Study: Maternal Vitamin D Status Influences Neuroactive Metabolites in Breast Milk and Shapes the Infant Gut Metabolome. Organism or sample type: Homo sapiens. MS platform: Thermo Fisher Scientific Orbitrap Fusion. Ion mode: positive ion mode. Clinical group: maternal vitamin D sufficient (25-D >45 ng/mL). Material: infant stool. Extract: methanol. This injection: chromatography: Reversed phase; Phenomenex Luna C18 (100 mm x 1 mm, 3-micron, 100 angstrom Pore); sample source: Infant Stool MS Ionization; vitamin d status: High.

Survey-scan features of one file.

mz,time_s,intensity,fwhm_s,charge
496.4206,1710,7.2e4,6,1
531.4077,1710,5.7e4,12,1
434.3011,1710,5.1e4,13,-
639.5555,1710,3.2e4,2,1
129.0546,1710,2.9e4,2,-
548.4414,1710,2.5e4,3,-
476.4177,1710,2.2e4,3,-
641.5711,1710,2.1e4,5,-
524.4236,1710,2.1e4,12,-
256.2635,1710,1.9e4,10,-
591.4979,1710,1.7e4,4,-
617.4803,1710,1.7e4,3,1
563.4665,1710,1.7e4,5,1
565.5659,1710,1.6e4,2,1
445.3675,1710,1.6e4,2,-
605.4261,1710,1.5e4,4,-
111.0203,1711,1.2e5,2,-
121.9662,1712,2.8e4,2,-
146.9803,1713,8.7e4,3,-
391.3418,1715,1.1e5,9,1
457.3499,1715,1.1e5,9,1
146.9803,1715,1.0e5,2,-
435.3679,1715,9.1e4,9,1
413.3237,1715,8.6e4,9,1
434.3014,1715,7.1e4,4,-
112.0180,1715,5.4e4,7,-
452.3944,1715,5.4e4,8,1
408.3683,1715,4.5e4,9,-
121.9662,1715,3.3e4,6,-
129.0546,1715,3.0e4,4,-
573.4543,1715,2.8e4,4,-
476.4178,1715,2.7e4,6,-
195.0877,1715,1.7e4,18,-
629.5167,1715,1.6e4,4,-
139.9879,1716,9.7e4,7,-
112.0181,1717,4.6e4,3,-
111.0203,1719,1.2e5,4,-
146.9803,1720,1.0e5,5,-
139.9879,1720,9.1e4,4,-
369.2977,1720,7.2e4,6,1
